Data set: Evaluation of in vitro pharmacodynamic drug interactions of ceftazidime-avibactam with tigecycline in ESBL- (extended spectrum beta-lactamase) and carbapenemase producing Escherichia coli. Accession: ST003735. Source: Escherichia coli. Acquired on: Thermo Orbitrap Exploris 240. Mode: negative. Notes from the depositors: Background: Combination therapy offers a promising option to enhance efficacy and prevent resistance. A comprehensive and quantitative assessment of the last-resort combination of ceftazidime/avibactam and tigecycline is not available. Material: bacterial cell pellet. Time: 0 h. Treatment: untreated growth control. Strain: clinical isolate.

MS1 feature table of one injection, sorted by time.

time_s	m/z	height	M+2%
41	351.234	2.2e5	-
41	487.437	2.2e5	-
41	527.468	2.0e5	-
41	356.199	2.0e5	-
41	441.396	1.7e5	-
41	543.464	1.6e5	-
41	483.442	1.6e5	-
41	235.122	1.2e5	-
42	242.176	2.3e6	-
42	365.343	2.1e6	-
42	171.068	1.6e6	-
42	423.421	1.3e6	-
42	592.331	1.0e6	-
42	186.079	9.4e5	-
42	159.068	8.5e5	-
42	428.375	7.5e5	-
42	213.090	7.3e5	-
42	198.079	6.7e5	-
42	172.063	6.5e5	-
42	453.395	6.1e5	-
42	225.090	6.0e5	-
42	396.219	5.6e5	-
42	173.083	5.5e5	-
42	237.090	4.8e5	-
42	200.094	4.7e5	-
42	185.083	4.1e5	-
42	428.338	4.1e5	-
42	239.105	4.1e5	-
42	188.094	3.8e5	-
42	196.063	3.7e5	-
42	183.068	3.6e5	-
42	619.640	3.6e5	-
42	162.067	3.2e5	-
42	591.609	3.1e5	-
42	167.072	3.1e5	-
42	400.344	2.9e5	-
42	633.655	2.3e5	-
42	173.047	2.3e5	-
42	385.369	2.1e5	-
42	501.278	1.9e5	-
42	341.180	2.4e6	-
42	417.323	2.0e6	-
42	381.374	2.0e6	-
42	233.191	1.9e6	-
42	327.164	1.6e6	-
42	367.232	1.5e6	-
42	250.145	1.5e6	-
42	124.052	1.2e6	-
42	419.231	1.1e6	-
42	353.343	1.0e6	-
42	381.247	9.9e5	-
42	372.312	8.2e5	-
42	120.057	7.9e5	-
42	320.162	6.9e5	-
42	349.242	6.1e5	-
42	395.390	5.2e5	-
42	386.328	4.8e5	-
42	406.235	4.4e5	-
42	435.315	4.3e5	-
42	401.328	4.0e5	-
42	379.359	3.8e5	-
42	110.036	3.7e5	-
42	134.036	3.5e5	-
42	122.036	3.5e5	-
42	443.375	3.3e5	-
42	661.686	2.9e5	-
42	403.343	2.5e5	-
42	357.302	2.5e5	-
42	163.908	2.5e5	-
42	387.349	1.9e5	-
42	399.312	1.4e5	-
43	389.292	1.5e6	-
43	361.188	1.0e6	-
43	67.030	9.3e5	-
43	285.117	8.8e5	-
43	412.344	8.3e5	-
43	92.025	8.2e5	-
43	298.166	6.9e5	-
43	313.148	6.7e5	-
43	65.999	5.5e5	-
43	417.251	5.1e5	-
43	408.214	4.2e5	-
43	262.181	3.7e5	-
43	410.328	3.4e5	-
43	387.276	3.2e5	-
43	714.579	2.8e5	-
43	297.047	2.8e5	-
43	352.213	2.8e5	-
43	314.078	2.6e5	-
43	371.281	1.7e5	-
44	700.436	1.7e6	-
44	299.132	1.3e6	-
44	301.166	1.3e6	-
44	714.451	1.1e6	-
44	254.140	8.5e5	-
44	167.837	8.4e5	-
44	668.431	8.3e5	-
44	239.165	8.2e5	-
44	658.516	6.8e5	-
44	246.150	6.2e5	-
44	359.317	5.4e5	-
44	471.231	4.3e5	-
44	761.497	4.3e5	-
44	317.270	4.1e5	-
44	223.134	4.0e5	-
44	223.029	2.3e6	-
44	381.232	1.7e6	-
44	337.311	1.4e6	-
44	365.164	1.3e6	-
44	309.280	1.1e6	-
44	295.264	1.0e6	-
44	686.420	9.2e5	-
44	167.144	7.6e5	-
44	425.258	6.7e5	-
44	240.059	6.5e5	-
44	379.253	5.9e5	-
44	415.196	4.8e5	-
44	241.057	4.1e5	-
44	70.817	3.9e5	-
45	640.400	2.0e6	-
45	134.895	1.2e6	-
45	417.211	1.1e6	-
45	651.375	1.0e6	-
45	631.407	9.3e5	-
45	666.452	8.4e5	-
45	591.339	7.9e5	-
45	169.834	7.8e5	-
45	81.297	7.8e5	-
45	268.236	7.8e5	-
45	353.306	7.1e5	-
45	77.793	6.3e5	-
45	314.162	5.4e5	-
45	531.302	5.0e5	-
45	66.287	4.5e5	-
45	381.338	3.6e5	-
46	337.184	2.2e6	-
46	397.227	2.0e6	-
46	374.201	1.9e6	-
46	116.907	1.9e6	-
46	183.011	1.4e6	-
46	266.148	1.2e6	-
46	637.360	1.1e6	-
46	120.901	9.0e5	-
46	333.247	8.4e5	-
46	303.233	7.8e5	-
46	351.221	7.5e5	-
46	249.150	7.3e5	-
46	539.505	5.3e5	-
46	225.150	3.8e5	-
46	617.391	1.2e6	-
46	623.344	7.1e5	-
46	233.082	6.1e5	-
46	557.354	5.8e5	-
47	118.904	2.2e6	-
47	603.376	2.0e6	-
47	589.360	1.4e6	-
47	325.103	7.3e5	-
47	77.793	5.9e5	-
47	537.489	5.3e5	-
47	237.117	2.4e6	-
47	249.186	1.7e6	-
47	251.202	1.5e6	-
47	307.159	1.2e6	-
47	583.407	1.2e6	-
47	441.253	1.1e6	-
47	652.436	1.1e6	-
47	301.218	5.6e5	-
47	307.222	4.7e5	-
47	731.486	3.6e5	-
48	569.391	1.9e6	-
48	199.017	1.9e6	39
48	575.344	5.9e5	-
48	69.297	4.7e5	-
48	283.228	4.1e5	-
48	74.289	3.2e5	-
48	427.234	3.1e5	-
49	79.956	1.6e6	-
49	555.376	1.5e6	-
49	283.137	1.1e6	-
49	497.170	6.0e5	-
49	303.200	5.7e5	-
49	79.957	5.7e5	-
49	149.061	4.9e5	-
49	760.521	3.5e5	-
49	397.118	2.3e6	-
49	733.502	2.2e6	-
49	239.129	1.6e6	-
49	275.169	1.2e6	-
49	295.228	1.0e6	-
49	333.211	9.9e5	-
49	789.528	7.9e5	-
49	223.171	7.7e5	-
49	211.171	7.4e5	-
49	148.953	7.3e5	-
49	289.184	6.7e5	-
49	705.471	4.3e5	-
49	247.170	3.9e5	-
49	83.058	3.4e5	-
49	375.203	2.9e5	-
49	772.520	2.6e5	-
